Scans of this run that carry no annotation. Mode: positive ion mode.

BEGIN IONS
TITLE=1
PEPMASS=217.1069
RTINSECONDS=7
54.985 50
97.986 45
98.971 999
118.084 64
155.062 79
157.010 263
158.005 663
173.072 40
176.016 32
199.088 31
END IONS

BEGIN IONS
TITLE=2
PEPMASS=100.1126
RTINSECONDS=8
53.039 36
55.054 999
83.083 782
100.109 623
END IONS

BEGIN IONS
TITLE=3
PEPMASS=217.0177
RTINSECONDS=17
59.058 49
71.950 56
97.989 79
98.971 999
118.085 35
137.055 38
155.062 71
157.009 158
158.005 640
158.026 63
173.071 48
174.965 39
175.021 42
END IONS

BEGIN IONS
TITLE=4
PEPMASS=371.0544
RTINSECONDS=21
59.060 142
116.962 265
129.048 87
195.027 548
227.161 33
232.970 33
268.253 223
271.042 161
297.243 56
317.041 999
328.994 59
337.049 120
END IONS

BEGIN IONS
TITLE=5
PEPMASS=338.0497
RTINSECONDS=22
71.039 159
73.034 45
88.063 104
105.090 70
107.103 33
112.900 34
114.893 72
174.845 84
177.045 687
179.042 999
230.042 48
232.038 64
285.046 53
END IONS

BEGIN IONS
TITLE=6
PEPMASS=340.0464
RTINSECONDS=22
71.039 113
80.947 120
88.070 108
90.060 36
112.895 477
114.891 143
157.133 48
176.006 76
177.042 236
179.040 797
181.040 270
232.068 116
279.109 160
286.771 592
287.054 162
296.113 164
323.099 999
323.148 69
END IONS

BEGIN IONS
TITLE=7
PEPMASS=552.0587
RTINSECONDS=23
112.897 999
114.894 759
136.940 430
191.977 234
208.013 211
218.939 195
244.790 294
248.790 237
252.860 224
268.841 339
270.825 340
272.830 310
276.913 484
292.870 755
294.876 811
295.885 254
300.946 228
320.011 420
371.999 217
450.814 199
453.809 320
469.770 326
END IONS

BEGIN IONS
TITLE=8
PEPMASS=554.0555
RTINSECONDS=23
112.896 999
114.892 382
116.895 273
136.940 521
194.002 124
212.871 130
218.941 148
268.831 438
270.830 597
272.824 166
274.835 148
292.875 822
294.876 325
320.715 276
328.775 162
373.983 259
410.802 181
421.913 137
455.918 143
493.882 149
517.854 583
520.687 203
END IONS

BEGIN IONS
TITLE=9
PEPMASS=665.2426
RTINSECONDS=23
114.892 211
136.941 194
138.937 186
220.944 152
292.876 347
294.879 345
300.949 201
315.138 188
316.924 188
318.912 147
319.017 273
320.910 198
321.016 211
333.121 162
414.908 152
466.778 200
484.929 223
500.875 158
529.211 213
566.760 378
566.918 174
665.252 999
END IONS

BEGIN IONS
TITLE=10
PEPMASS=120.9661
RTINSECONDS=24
61.041 352
61.067 582
79.987 999
END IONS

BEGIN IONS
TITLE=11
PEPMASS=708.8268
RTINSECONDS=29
114.894 137
136.939 262
176.875 85
218.943 47
234.914 856
271.063 53
316.940 114
332.885 350
332.896 117
414.900 999
504.931 287
512.875 904
528.859 220
528.882 514
610.759 316
610.872 237
END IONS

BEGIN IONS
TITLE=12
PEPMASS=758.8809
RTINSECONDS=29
136.936 101
176.879 102
184.069 157
218.946 242
218.965 142
222.990 86
292.880 132
292.891 230
294.934 132
300.938 317
316.921 274
324.894 139
366.801 110
398.933 115
480.920 253
496.880 171
562.907 183
578.908 347
600.855 94
696.611 152
698.779 407
758.882 999
END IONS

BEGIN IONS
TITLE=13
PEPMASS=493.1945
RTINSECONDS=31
112.898 19
136.937 24
138.942 20
176.876 46
217.020 44
294.939 25
296.929 85
307.127 13
346.018 70
350.891 26
364.172 24
392.914 64
394.891 113
394.918 58
411.056 10
411.175 16
430.940 11
432.836 16
432.939 32
433.008 27
449.018 27
493.195 999
END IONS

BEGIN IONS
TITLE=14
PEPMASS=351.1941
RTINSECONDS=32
59.067 26
67.061 12
112.895 15
186.998 33
196.042 13
216.121 7
217.033 7
252.920 77
268.996 47
269.035 55
269.143 8
291.061 16
351.199 999
END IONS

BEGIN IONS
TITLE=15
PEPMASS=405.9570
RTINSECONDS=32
105.071 31
122.068 30
214.048 64
284.018 76
302.029 122
346.020 999
361.961 34
388.178 55
389.185 101
405.957 448
END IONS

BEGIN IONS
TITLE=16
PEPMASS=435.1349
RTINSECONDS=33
59.063 999
60.066 128
112.899 49
229.005 77
314.979 68
375.008 185
375.071 52
376.259 166
377.249 44
377.263 88
435.137 950
END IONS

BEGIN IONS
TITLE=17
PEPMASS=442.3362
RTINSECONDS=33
59.053 131
117.091 135
175.130 183
233.175 110
291.223 94
405.964 79
425.308 999
442.335 866
END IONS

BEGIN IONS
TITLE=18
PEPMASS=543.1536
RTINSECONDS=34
160.906 39
176.879 41
176.891 21
369.001 119
376.247 121
378.922 91
400.904 62
483.347 68
543.147 999
END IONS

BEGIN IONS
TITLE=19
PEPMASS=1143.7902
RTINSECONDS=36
376.260 578
393.286 999
751.511 292
768.537 759
1143.786 162
END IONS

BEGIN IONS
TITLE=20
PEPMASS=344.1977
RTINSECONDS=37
59.063 986
85.030 38
98.985 36
115.055 65
135.045 72
143.049 37
171.042 68
201.055 473
285.207 35
285.257 40
286.144 999
327.011 31
327.078 292
344.200 644
END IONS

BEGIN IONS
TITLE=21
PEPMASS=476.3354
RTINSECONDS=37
100.113 106
376.262 276
377.263 999
END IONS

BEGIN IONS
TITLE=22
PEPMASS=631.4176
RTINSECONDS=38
59.064 59
152.063 36
167.085 999
256.172 883
285.178 44
287.149 44
344.196 36
345.197 163
346.206 180
437.204 166
614.301 96
614.427 48
631.426 471
END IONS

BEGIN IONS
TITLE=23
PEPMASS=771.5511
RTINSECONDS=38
376.259 404
377.262 999
378.265 973
379.265 429
393.286 153
393.310 30
394.286 425
395.293 429
396.295 242
398.240 51
754.518 233
END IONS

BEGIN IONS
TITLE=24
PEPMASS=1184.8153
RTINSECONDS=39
434.312 999
809.561 313
1184.810 112
END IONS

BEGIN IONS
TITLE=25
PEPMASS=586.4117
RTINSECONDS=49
87.045 54
116.968 38
117.090 38
175.132 46
195.037 287
203.133 22
233.173 24
261.174 31
291.211 31
372.228 17
392.192 24
392.249 17
405.968 17
515.352 16
526.308 36
527.311 26
533.383 72
551.398 26
569.389 154
569.410 82
569.431 21
586.414 999
END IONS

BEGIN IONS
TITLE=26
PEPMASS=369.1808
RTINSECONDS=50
55.056 32
59.067 83
83.047 144
100.112 43
128.063 49
175.013 105
257.056 274
279.002 72
308.986 101
313.118 999
313.150 127
369.183 719
END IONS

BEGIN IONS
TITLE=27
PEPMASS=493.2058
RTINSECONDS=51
331.136 233
335.149 159
363.159 234
364.158 88
364.179 171
369.180 118
374.250 109
377.095 238
394.260 91
395.088 61
395.113 152
431.049 64
433.012 160
433.159 213
439.362 96
451.163 999
457.310 131
457.350 131
457.390 98
475.378 223
476.297 452
476.331 134
END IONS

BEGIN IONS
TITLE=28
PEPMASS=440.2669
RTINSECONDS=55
57.073 92
59.060 125
88.078 76
99.004 81
113.140 173
149.018 166
180.982 999
198.986 558
198.997 153
223.161 122
311.119 776
345.270 202
386.322 373
387.290 534
404.346 218
405.283 219
405.314 273
405.338 164
422.330 530
423.234 383
423.255 419
423.286 168
END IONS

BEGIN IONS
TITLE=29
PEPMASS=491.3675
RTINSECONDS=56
59.065 37
100.116 48
184.074 32
195.027 53
195.039 28
281.242 30
288.938 30
308.196 105
369.004 179
374.238 177
387.003 59
388.184 47
392.256 200
392.278 37
431.219 49
437.357 25
455.360 55
456.318 25
473.332 26
473.368 272
489.774 26
491.363 999
END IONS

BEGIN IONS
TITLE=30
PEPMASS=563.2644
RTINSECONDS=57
59.063 208
195.036 112
271.939 23
315.168 32
338.967 15
459.305 18
483.414 24
485.295 40
503.112 139
503.162 29
503.290 135
503.326 117
507.211 12
527.291 13
527.311 17
531.331 19
561.443 26
563.264 999
END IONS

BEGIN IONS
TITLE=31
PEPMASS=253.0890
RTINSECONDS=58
59.063 329
114.953 30
116.969 663
134.980 67
152.988 32
195.036 999
253.088 129
END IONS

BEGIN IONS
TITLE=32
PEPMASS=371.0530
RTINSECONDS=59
59.063 472
85.032 115
116.970 219
175.010 124
175.021 557
195.040 805
231.081 142
232.984 190
259.074 301
268.265 999
293.002 160
315.129 747
315.151 249
328.997 113
329.017 226
329.035 113
353.237 234
END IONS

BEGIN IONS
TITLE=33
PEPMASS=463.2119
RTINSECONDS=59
59.063 189
88.078 51
329.267 27
376.260 272
399.319 10
402.973 74
403.139 15
427.322 91
445.338 46
463.213 999
END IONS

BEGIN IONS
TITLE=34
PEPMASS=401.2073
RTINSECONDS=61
59.063 999
88.077 171
149.025 42
218.907 360
289.069 118
296.967 239
312.168 31
312.184 61
341.085 32
341.106 32
356.165 454
356.176 131
383.335 476
384.313 102
END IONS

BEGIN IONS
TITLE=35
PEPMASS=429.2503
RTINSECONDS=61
55.060 15
57.073 23
59.064 205
89.062 29
116.969 44
121.068 23
164.153 39
195.033 161
227.193 15
235.065 47
268.259 76
268.274 76
368.043 20
369.005 118
371.051 372
371.321 59
411.374 83
412.191 83
420.783 63
429.246 999
END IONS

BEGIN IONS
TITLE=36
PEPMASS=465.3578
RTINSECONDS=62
59.063 238
67.054 26
131.086 24
195.041 162
201.128 45
313.255 75
333.238 58
378.255 21
385.284 41
385.300 83
385.308 41
387.319 41
404.970 42
404.994 64
405.154 149
409.074 64
411.312 21
429.329 262
429.351 128
447.341 636
448.216 89
465.354 999
END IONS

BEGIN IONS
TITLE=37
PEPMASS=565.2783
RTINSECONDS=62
59.062 53
116.962 98
118.984 42
195.032 467
329.010 333
353.033 72
371.053 999
460.947 82
505.221 128
505.318 684
506.237 83
565.276 903
END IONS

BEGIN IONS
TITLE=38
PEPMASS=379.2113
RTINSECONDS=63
149.020 211
149.027 141
154.939 186
172.945 151
195.042 97
202.049 65
214.952 999
232.963 141
249.084 36
256.962 749
256.994 240
257.972 148
258.948 222
258.962 601
280.098 116
280.115 77
334.927 169
343.248 384
END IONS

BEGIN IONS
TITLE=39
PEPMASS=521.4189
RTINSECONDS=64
59.061 77
133.105 77
184.077 90
189.164 69
231.216 76
256.969 53
391.355 99
448.158 35
461.290 72
504.220 630
504.244 422
521.412 999
END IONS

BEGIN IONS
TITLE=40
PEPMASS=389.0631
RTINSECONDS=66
116.968 310
195.036 999
371.055 267
389.066 68
END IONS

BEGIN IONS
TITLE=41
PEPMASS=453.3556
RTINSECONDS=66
59.064 24
155.112 117
187.119 86
217.016 46
240.158 194
259.063 428
390.989 124
393.169 248
393.194 124
399.335 125
400.316 188
417.306 128
417.330 575
435.339 653
435.355 392
436.314 65
453.362 999
END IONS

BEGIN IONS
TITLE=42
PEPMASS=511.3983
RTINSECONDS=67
59.063 68
177.168 95
179.122 71
195.036 224
214.944 78
232.989 82
304.862 155
306.887 47
316.280 127
390.964 204
390.978 480
408.963 108
422.351 348
440.366 243
450.982 76
457.383 152
458.368 190
458.388 76
475.369 310
476.382 999
493.390 229
494.391 839
END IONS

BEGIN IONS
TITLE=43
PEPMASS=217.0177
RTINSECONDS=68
98.975 177
111.046 26
115.955 7
118.088 10
133.075 7
157.013 23
158.008 52
158.023 31
200.205 77
217.019 999
END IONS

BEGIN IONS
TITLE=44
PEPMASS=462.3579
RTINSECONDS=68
153.092 95
163.150 158
187.144 190
195.039 172
205.164 372
220.224 92
221.153 206
223.167 408
321.217 110
341.013 274
391.293 122
399.323 123
409.310 203
409.324 94
427.306 159
427.349 350
429.092 128
445.110 195
445.326 706
445.349 253
453.832 99
462.353 999
END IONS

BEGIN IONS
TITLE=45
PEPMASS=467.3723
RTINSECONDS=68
117.076 105
161.131 31
161.143 31
195.035 169
229.202 73
245.230 38
261.148 39
271.214 119
273.262 400
279.236 162
347.160 225
385.342 71
389.349 507
403.358 97
413.340 934
431.350 972
431.370 226
449.365 999
449.393 256
465.865 156
467.371 638
END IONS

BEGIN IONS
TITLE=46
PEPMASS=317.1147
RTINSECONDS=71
95.081 17
98.975 42
136.922 30
196.916 199
246.221 120
256.967 459
257.968 54
274.975 28
282.253 209
300.276 103
317.117 999
END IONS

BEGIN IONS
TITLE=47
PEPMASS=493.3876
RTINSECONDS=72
57.074 43
59.058 66
184.067 156
195.036 999
299.129 149
363.159 55
363.178 247
364.178 412
377.318 168
391.184 114
420.230 531
421.342 177
433.278 120
439.363 302
457.381 369
475.365 565
475.395 125
476.290 314
476.319 251
491.734 255
END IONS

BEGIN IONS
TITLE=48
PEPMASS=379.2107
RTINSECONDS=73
83.087 115
100.111 312
101.116 198
101.125 51
149.026 400
154.934 126
172.952 133
195.032 71
196.947 190
214.953 999
217.011 174
232.957 77
232.974 52
256.971 54
257.001 81
257.975 54
258.960 516
280.087 355
280.114 71
318.992 332
319.029 121
362.268 64
END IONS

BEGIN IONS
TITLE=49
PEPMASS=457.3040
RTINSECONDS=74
59.062 195
232.991 63
236.211 48
293.010 35
314.984 183
337.203 237
337.228 57
375.073 160
376.315 60
396.983 319
397.007 62
421.349 42
457.310 999
END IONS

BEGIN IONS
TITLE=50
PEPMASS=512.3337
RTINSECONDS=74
86.097 22
104.108 24
133.082 87
184.073 217
233.991 40
258.107 28
327.195 81
327.209 61
345.281 65
391.971 92
431.398 30
441.367 224
459.366 75
459.379 87
477.365 63
477.385 81
477.408 178
494.341 78
495.187 13
495.394 103
495.416 13
512.331 999
END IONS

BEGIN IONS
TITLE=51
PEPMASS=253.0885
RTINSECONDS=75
59.063 306
88.937 41
114.952 31
116.968 752
134.978 53
195.037 999
253.089 86
END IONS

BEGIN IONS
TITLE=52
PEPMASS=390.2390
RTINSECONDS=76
57.074 55
57.083 11
116.968 155
117.971 45
152.987 20
154.002 34
181.061 16
195.034 339
196.039 333
196.154 13
222.126 45
223.108 13
306.181 319
355.246 11
355.280 28
355.314 28
362.245 17
372.055 138
373.307 35
390.241 999
END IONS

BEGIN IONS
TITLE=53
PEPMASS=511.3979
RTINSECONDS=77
59.065 110
161.130 130
214.950 90
232.984 94
343.214 151
390.976 903
391.225 121
391.975 121
422.355 210
429.358 127
430.375 170
440.364 658
451.264 174
458.352 328
458.396 175
475.372 289
476.378 589
476.397 392
493.345 136
493.403 227
494.406 999
501.363 91
END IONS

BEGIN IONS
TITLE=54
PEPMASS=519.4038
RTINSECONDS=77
116.964 22
129.078 69
184.076 300
185.076 82
398.968 80
403.367 242
459.024 129
483.361 88
483.410 88
501.370 225
501.406 45
502.331 225
519.397 999
END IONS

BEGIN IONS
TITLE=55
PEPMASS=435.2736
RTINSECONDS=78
59.064 50
100.112 34
165.023 44
193.016 857
194.142 36
195.040 144
211.027 184
253.104 55
279.228 43
305.139 999
314.981 251
323.145 253
389.335 68
417.323 35
417.348 97
418.332 149
END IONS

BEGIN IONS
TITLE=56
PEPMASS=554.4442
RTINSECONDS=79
223.166 43
279.229 97
345.276 68
369.277 46
389.340 82
391.284 60
391.353 92
405.318 51
409.284 42
413.270 336
419.305 42
465.374 66
483.245 55
483.385 216
501.371 55
501.393 472
507.248 82
519.402 999
536.384 51
537.413 747
544.329 42
554.438 282
END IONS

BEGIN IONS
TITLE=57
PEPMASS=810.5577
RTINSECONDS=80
133.087 11
291.236 19
558.292 10
616.176 328
793.525 94
810.551 999
END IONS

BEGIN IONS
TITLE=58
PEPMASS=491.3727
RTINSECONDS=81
81.077 19
104.109 42
116.966 17
161.135 53
184.076 28
195.021 43
195.033 51
291.217 80
341.268 19
349.261 58
375.338 161
387.262 61
391.283 164
392.252 92
419.340 21
431.239 86
431.342 43
433.234 86
455.345 144
473.372 304
474.371 90
491.368 999
END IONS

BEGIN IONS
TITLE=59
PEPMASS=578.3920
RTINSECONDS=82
104.107 32
184.074 135
502.332 54
520.340 999
578.394 124
END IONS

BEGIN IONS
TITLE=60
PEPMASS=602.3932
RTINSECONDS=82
184.073 106
526.327 55
544.340 999
602.391 66
END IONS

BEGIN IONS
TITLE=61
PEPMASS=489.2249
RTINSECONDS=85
59.062 325
100.117 28
195.038 91
237.085 153
240.094 33
278.223 49
324.973 38
392.343 111
409.366 80
418.374 84
429.009 97
429.246 19
436.383 86
436.413 32
454.389 85
454.424 35
471.335 71
471.367 25
472.343 58
472.398 43
472.422 20
489.225 999
END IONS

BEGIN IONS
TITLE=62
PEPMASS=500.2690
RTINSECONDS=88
59.063 24
279.241 25
337.279 70
374.974 25
377.267 19
439.222 128
442.000 19
457.233 579
483.198 35
483.364 49
500.275 999
END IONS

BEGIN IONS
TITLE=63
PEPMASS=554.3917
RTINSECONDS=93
184.073 490
478.332 39
496.340 999
519.405 46
537.413 33
554.391 125
END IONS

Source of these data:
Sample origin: Homo sapiens
Study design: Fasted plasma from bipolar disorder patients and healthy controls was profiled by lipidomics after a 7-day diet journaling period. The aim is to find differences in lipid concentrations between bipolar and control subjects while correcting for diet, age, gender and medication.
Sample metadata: method: positive mode QTOF; material: fasted plasma; clinical group: healthy control
Dataset: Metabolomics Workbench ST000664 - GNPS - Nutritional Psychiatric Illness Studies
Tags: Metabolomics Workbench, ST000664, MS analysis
